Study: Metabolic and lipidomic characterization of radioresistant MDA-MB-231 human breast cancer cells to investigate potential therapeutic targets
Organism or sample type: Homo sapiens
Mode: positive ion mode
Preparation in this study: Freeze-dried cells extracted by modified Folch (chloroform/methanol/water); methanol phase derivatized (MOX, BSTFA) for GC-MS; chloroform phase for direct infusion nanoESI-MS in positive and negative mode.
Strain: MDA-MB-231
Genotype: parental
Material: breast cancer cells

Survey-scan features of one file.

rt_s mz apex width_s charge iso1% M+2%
62 1038.3 1.8e4 3 1 91 -
62 895.8 3.2e4 9 - - -
62 508.8 2.9e4 1 - - -
62 610.2 2.6e4 2 - - -
62 1019.4 2.2e4 3 - - -
62 615.0 1.8e4 9 - - -
62 611.1 3.0e4 7 - - -
62 817.6 2.6e4 3 - - -
62 790.5 2.5e4 4 - - -
62 773.2 1.7e4 3 - - -
62 1042.3 1.6e4 4 - - -
62 782.7 3.3e4 6 1 71 -
62 608.3 2.3e4 5 - - -
62 508.7 2.3e4 8 - - -
62 522.9 1.9e4 4 - - -
62 777.4 1.8e4 7 - - -
62 944.2 1.8e4 3 - - -
62 793.3 1.7e4 11 - - -
62 598.8 1.6e4 7 - - -
62 1010.2 3.3e4 3 - - -
62 609.2 2.6e4 3 - - -
62 706.5 2.5e4 4 1 64 -
62 608.3 2.3e4 6 - - -
62 815.9 2.3e4 5 - - -
62 537.2 2.3e4 13 - - -
62 735.6 2.2e4 3 - - -
62 1169.5 2.2e4 6 - - -
62 821.1 2.1e4 8 - - -
62 805.5 2.0e4 5 - - -
62 826.3 1.7e4 5 - - -
62 768.8 1.7e4 1 - - -
62 831.9 2.5e4 3 1 84 -
62 624.9 2.1e4 2 - - -
62 585.5 1.8e4 2 - - -
62 719.9 1.7e4 1 - - -
62 798.2 2.1e4 15 - - -
62 834.1 2.0e4 6 - - -
62 798.1 1.9e4 7 - - -
62 562.4 1.6e4 3 - - -
62 609.5 2.3e4 10 - - -
62 798.7 2.2e4 7 - - -
62 627.0 2.2e4 5 - - -
62 705.7 2.1e4 2 - - -
62 772.6 2.0e4 9 - - -
62 1054.4 1.9e4 2 - - -
62 616.6 1.8e4 20 - - -
63 733.5 3.5e4 3 - - -
63 826.0 2.4e4 3 - - -
63 815.3 2.2e4 17 - - -
63 809.8 2.2e4 1 - - -
63 792.3 1.8e4 3 - - -
63 1170.3 1.7e4 3 - - -
63 773.5 1.6e4 5 - - -
63 747.6 2.4e4 9 - - -
63 1037.9 2.3e4 2 - - -
63 585.1 2.5e4 5 - - -
63 719.5 2.1e4 5 - - -
63 687.1 1.9e4 6 - - -
63 730.4 1.8e4 9 - - -
63 794.3 1.8e4 5 - - -
63 944.1 1.8e4 1 - - -
63 670.2 1.8e4 7 - - -
63 692.4 1.7e4 4 - - -
63 685.6 1.6e4 3 - - -
63 578.7 3.5e4 7 - - -
63 800.2 3.4e4 4 - - -
63 804.7 2.9e4 10 - - -
63 804.7 2.9e4 3 - - -
63 596.1 2.4e4 5 - - -
63 576.7 2.4e4 3 - - -
63 613.1 1.9e4 8 - - -
63 821.6 1.8e4 1 - - -
63 1027.6 1.8e4 3 - - -
63 822.2 1.7e4 2 - - -
63 703.5 2.8e4 7 - - -
63 985.5 2.6e4 5 1 79 -
63 833.0 2.2e4 10 - - -
63 1054.3 1.8e4 2 - - -
63 789.6 2.9e4 4 1 77 -
63 816.4 2.9e4 4 - - -
63 532.4 2.5e4 2 - - -
63 1038.2 2.3e4 6 - - -
63 684.2 2.2e4 3 - - -
63 1071.4 2.0e4 1 - - -
63 1039.7 1.8e4 12 - - -
63 1027.8 1.7e4 2 - - -
63 598.8 1.7e4 8 - - -
63 1056.0 1.6e4 1 - - -
63 769.5 1.6e4 2 - - -
63 895.2 2.5e4 9 - - -
63 830.5 1.9e4 1 - - -
63 600.8 1.7e4 13 - - -
63 836.1 1.7e4 4 - - -
63 808.6 3.2e4 8 - - -
63 704.6 2.5e4 4 - - -
63 835.0 1.9e4 5 - - -
64 562.8 3.2e4 1 - - -
64 576.7 2.8e4 7 - - -
64 686.1 2.5e4 8 - - -
64 780.4 1.8e4 17 - - -
64 1014.8 1.7e4 3 1 77 -
64 778.4 1.6e4 2 - - -
64 832.2 2.3e4 12 1 71 -
64 1169.3 1.8e4 9 - - -
64 623.1 1.7e4 4 - - -
64 798.1 1.7e4 0 - - -
64 731.9 1.7e4 2 - - -
64 817.4 3.1e4 3 - - -
64 784.2 3.0e4 1 - - -
64 823.1 2.1e4 8 - - -
64 718.8 2.0e4 3 - - -
64 1072.0 1.9e4 6 - - -
64 1045.1 1.7e4 2 - - -
64 791.5 1.7e4 3 - - -
64 782.5 3.1e4 3 - - -
64 719.6 1.8e4 2 - - -
64 806.3 1.7e4 3 - - -
64 734.5 3.3e4 5 1 57 -
64 748.5 2.7e4 2 - - -
64 612.9 2.0e4 6 - - -
64 773.6 1.7e4 2 - - -
64 685.1 2.6e4 4 - - -
64 834.4 2.4e4 14 - - -
64 822.4 2.2e4 4 - - -
64 671.3 1.9e4 7 - - -
64 752.4 1.7e4 2 - - -
64 762.1 3.3e4 1 - - -
64 611.4 2.6e4 2 - - -
64 595.5 2.5e4 3 - - -
64 706.3 2.4e4 3 - - -
64 783.4 2.2e4 7 - - -
64 780.6 1.8e4 4 - - -
64 1068.6 1.7e4 1 - - -
64 985.3 2.7e4 4 - - -
64 775.2 2.3e4 9 - - -
64 1042.4 1.9e4 10 - - -
64 812.4 1.9e4 14 - - -
65 684.2 2.4e4 6 1 53 -
65 820.7 2.3e4 3 - - -
65 533.2 2.2e4 7 - - -
65 719.9 2.1e4 5 - - -
65 1168.8 2.0e4 13 - - -
65 809.5 1.9e4 8 - - -
65 1073.5 1.9e4 1 - - -
65 808.8 1.8e4 1 - - -
65 1070.1 1.7e4 4 - - -
65 1045.4 1.7e4 1 - - -
65 580.1 1.7e4 7 - - -
65 1062.4 1.6e4 2 - - -
65 770.5 1.6e4 6 - - -
65 894.6 2.1e4 3 - - -
65 719.3 2.1e4 4 - - -
65 614.9 1.9e4 5 - - -
65 815.5 2.3e4 4 - - -
65 683.9 2.3e4 5 - - -
65 564.6 1.9e4 2 - - -
65 794.6 1.9e4 6 - - -
65 831.7 1.7e4 4 - - -
65 807.4 1.6e4 5 - - -
65 841.1 1.6e4 1 - - -
65 784.3 3.5e4 3 - - -
65 796.5 2.6e4 9 - - -
65 772.9 2.0e4 9 - - -
65 1015.3 1.9e4 2 - - -
65 943.9 1.9e4 7 - - -
65 774.3 1.8e4 4 - - -
65 641.7 1.8e4 5 - - -
65 591.0 1.6e4 4 - - -
65 1014.9 1.6e4 2 - - -
65 746.6 3.3e4 2 - - -
65 1036.6 2.9e4 5 - - -
65 734.1 2.4e4 2 - - -
65 593.3 2.3e4 1 - - -
65 809.7 2.2e4 4 - - -
65 595.7 1.9e4 3 - - -
65 606.5 1.8e4 4 - - -
65 705.7 1.8e4 1 - - -
65 596.3 1.8e4 1 - - -
65 748.9 1.6e4 2 - - -
65 895.7 3.2e4 7 - - -
65 592.9 2.7e4 13 - - -
65 823.3 2.2e4 13 - - -
65 791.2 2.1e4 6 - - -
65 1168.4 2.1e4 6 1 58 -
65 1056.5 1.7e4 6 1 73 -
65 1087.4 1.6e4 2 - - -
65 576.1 1.9e4 4 - - -
65 616.6 1.8e4 1 - - -
65 535.1 1.8e4 4 - - -
65 706.8 1.8e4 1 - - -
65 1033.3 1.6e4 8 - - -
65 818.4 3.4e4 1 - - -
65 594.4 2.6e4 2 - - -
65 774.8 2.4e4 2 - - -
65 687.8 2.1e4 4 - - -
65 762.9 2.1e4 3 - - -
65 677.1 2.0e4 7 - - -
65 616.9 2.0e4 6 - - -
65 1072.3 1.6e4 3 - - -
66 782.6 3.4e4 2 - - -
66 783.6 3.1e4 1 - - -
66 758.0 2.4e4 1 - - -
66 625.1 2.2e4 9 - - -
66 640.5 1.8e4 5 - - -
66 1041.8 1.8e4 7 1 93 -
66 1058.5 1.8e4 4 - - -
66 562.6 1.7e4 1 - - -
66 821.9 1.6e4 2 - - -
66 594.9 3.4e4 8 - - -
66 579.1 3.3e4 5 - - -
66 772.6 2.3e4 6 1 56 -
66 730.6 1.9e4 10 - - -
66 986.4 1.7e4 4 - - -
66 610.7 3.0e4 2 - - -
66 816.4 2.6e4 9 - - -
66 799.2 2.1e4 5 - - -
66 626.9 2.0e4 6 - - -
66 806.6 1.8e4 8 - - -
66 504.7 1.7e4 4 - - -
66 745.8 1.7e4 2 - - -
66 597.1 1.6e4 2 - - -
66 747.4 2.8e4 2 - - -
66 532.3 2.8e4 1 - - -
66 703.6 2.3e4 7 - - -
66 704.5 2.3e4 6 - - -
66 686.1 1.9e4 8 - - -
66 686.7 1.7e4 1 - - -
66 509.0 1.6e4 2 - - -
66 896.3 2.9e4 7 - - -
66 792.5 2.3e4 6 - - -
66 810.6 2.3e4 12 - - -
66 1071.0 1.7e4 8 - - -
66 657.8 2.1e4 1 - - -
66 808.3 1.9e4 0 - - -
66 680.1 1.7e4 5 - - -
66 826.2 1.6e4 3 - - -
66 609.8 2.9e4 3 - - -
66 564.0 2.5e4 7 - - -
66 1014.5 2.1e4 2 - - -
66 777.1 1.7e4 2 - - -
66 731.9 1.6e4 1 - - -
66 763.5 1.6e4 12 - - -
66 814.5 1.6e4 1 - - -
67 785.8 3.4e4 2 - - -
67 800.2 3.1e4 8 - - -
67 577.0 2.6e4 8 - - -
67 816.1 2.3e4 10 - - -
67 1036.9 2.0e4 2 - - -
67 752.4 1.7e4 3 - - -
67 822.6 2.2e4 6 - - -
67 895.0 2.1e4 4 - - -
67 522.4 2.1e4 4 - - -
67 1033.1 1.7e4 2 - - -
67 706.5 2.9e4 7 1 53 -
67 746.4 2.6e4 1 1 72 -
67 796.4 2.4e4 8 - - -
67 832.0 1.7e4 2 - - -
67 594.0 2.6e4 9 - - -
67 795.3 2.4e4 1 - - -
67 774.4 2.2e4 8 - - -
67 814.6 2.1e4 6 - - -
67 720.8 1.9e4 2 - - -
67 578.6 3.3e4 7 - - -
67 610.9 3.1e4 7 - - -
67 808.6 2.7e4 7 - - -
67 824.8 2.2e4 12 - - -
67 611.7 2.1e4 4 - - -
67 734.6 3.4e4 4 - - -
67 896.5 2.8e4 5 - - -
67 789.8 2.7e4 6 - - -
67 795.6 2.2e4 8 - - -
67 612.3 2.1e4 6 - - -
67 811.4 2.0e4 8 - - -
67 564.6 1.9e4 3 - - -
67 1019.9 1.6e4 3 - - -
67 608.9 2.9e4 7 - - -
67 744.5 2.4e4 12 - - -
67 1046.7 1.7e4 1 - - -
67 754.6 1.6e4 2 1 58 -
67 703.5 2.5e4 4 - - -
67 537.4 1.7e4 2 - - -
67 522.1 1.6e4 2 - - -
68 792.5 2.1e4 11 - - -
68 744.4 1.9e4 5 1 69 -
68 598.7 1.9e4 12 1 63 -
68 1039.0 1.7e4 4 - - -
68 826.7 1.6e4 4 - - -
68 895.7 2.9e4 8 - - -
68 704.1 2.1e4 4 - - -
68 834.3 2.0e4 4 - - -
68 617.2 1.9e4 1 - - -
68 809.1 1.8e4 1 - - -
68 772.8 1.8e4 7 - - -
68 580.0 1.7e4 1 - - -
68 616.0 1.6e4 2 - - -
68 1038.3 1.6e4 2 - - -
68 758.1 3.2e4 2 - - -
68 593.0 2.6e4 3 - - -
68 794.3 2.1e4 5 - - -
68 748.7 2.1e4 1 1 53 -
68 792.1 1.6e4 3 - - -
68 1008.6 1.9e4 3 - - -
68 680.0 1.8e4 2 - - -
68 1060.6 1.7e4 1 1 66 -
68 676.3 1.7e4 2 - - -
68 769.5 1.7e4 9 - - -
68 777.4 1.7e4 3 - - -
68 836.4 1.6e4 9 - - -
68 1036.1 3.1e4 2 - - -
68 718.7 2.8e4 2 - - -
68 1070.6 2.4e4 1 - - -
68 685.1 2.2e4 5 - - -
68 613.1 2.1e4 8 - - -
68 806.8 1.9e4 1 - - -
68 782.1 1.8e4 2 - - -
68 844.8 1.8e4 2 - - -
68 1039.5 1.7e4 6 1 88 -
68 1033.4 1.6e4 4 - - -
68 586.2 1.6e4 5 - - -
68 719.8 2.3e4 1 - - -
68 706.5 2.2e4 5 - - -
68 832.1 2.1e4 19 - - -
68 627.0 1.8e4 7 - - -
68 944.9 1.7e4 5 - - -
68 832.2 2.8e4 4 1 76 -
68 783.6 2.6e4 6 - - -
68 816.9 2.5e4 2 - - -
68 734.8 2.3e4 1 - - -
68 707.6 1.8e4 8 - - -
68 623.8 1.7e4 2 - - -
68 576.5 2.9e4 9 - - -
68 576.9 2.3e4 1 - - -
68 592.2 1.8e4 6 - - -
68 896.0 2.7e4 3 1 67 -
68 719.3 1.9e4 7 - - -
68 897.4 1.8e4 3 - - -
68 680.4 1.7e4 6 - - -
69 833.9 1.9e4 6 - - -
69 1066.0 1.9e4 1 - - -
69 624.9 1.7e4 13 - - -
69 825.8 1.6e4 5 - - -
69 578.1 3.4e4 5 - - -
69 759.8 2.9e4 1 - - -
69 608.1 2.2e4 4 - - -
69 719.7 2.0e4 4 - - -
69 809.9 2.0e4 10 - - -
69 835.3 1.7e4 5 - - -
69 1041.3 1.6e4 8 - - -
69 985.4 2.7e4 7 - - -
69 611.9 2.2e4 1 - - -
69 1055.5 1.9e4 1 - - -
69 918.3 1.7e4 4 - - -
69 631.0 1.7e4 1 - - -
69 734.5 3.3e4 3 - - -
69 790.9 2.0e4 4 - - -
69 600.8 1.7e4 4 - - -
69 1065.2 1.7e4 2 - - -
69 1016.8 1.6e4 2 - - -
69 810.6 2.6e4 9 - - -
69 774.6 2.3e4 9 - - -
69 1037.3 2.0e4 11 - - -
69 809.3 2.0e4 6 - - -
69 748.1 1.8e4 1 - - -
69 1019.7 1.6e4 1 - - -
69 1042.5 1.6e4 5 - - -
69 504.5 1.8e4 4 - - -
69 799.5 2.5e4 3 - - -
69 834.7 2.0e4 11 - - -
69 615.1 1.9e4 9 - - -
69 766.4 1.8e4 2 1 52 -
69 622.8 1.6e4 3 - - -
69 772.8 1.6e4 1 - - -
69 522.5 1.9e4 4 - - -
69 580.0 1.8e4 4 - - -
69 823.7 1.7e4 2 - - -
70 532.2 3.3e4 8 - - -
70 579.3 2.4e4 1 - - -
70 776.3 1.9e4 4 - - -
70 750.4 1.9e4 7 - - -
70 624.5 1.7e4 6 - - -
70 768.2 1.7e4 1 - - -
70 1044.2 1.6e4 7 - - -
70 794.6 2.3e4 10 - - -
70 1008.1 2.1e4 1 - - -
70 840.7 2.0e4 4 - - -
70 579.8 1.9e4 5 - - -
70 1040.2 1.9e4 4 - - -
70 1073.6 1.6e4 1 - - -
70 687.9 1.6e4 7 - - -
70 1009.3 3.2e4 4 - - -
70 1168.3 2.1e4 9 - - -
70 813.5 1.8e4 6 - - -
70 615.1 1.8e4 3 - - -
70 565.2 1.7e4 6 - - -
70 766.4 1.7e4 3 - - -
70 684.1 2.6e4 4 - - -
70 585.2 2.5e4 8 - - -
70 1043.9 2.4e4 7 - - -
70 1072.1 2.1e4 2 - - -
70 671.0 1.8e4 10 - - -
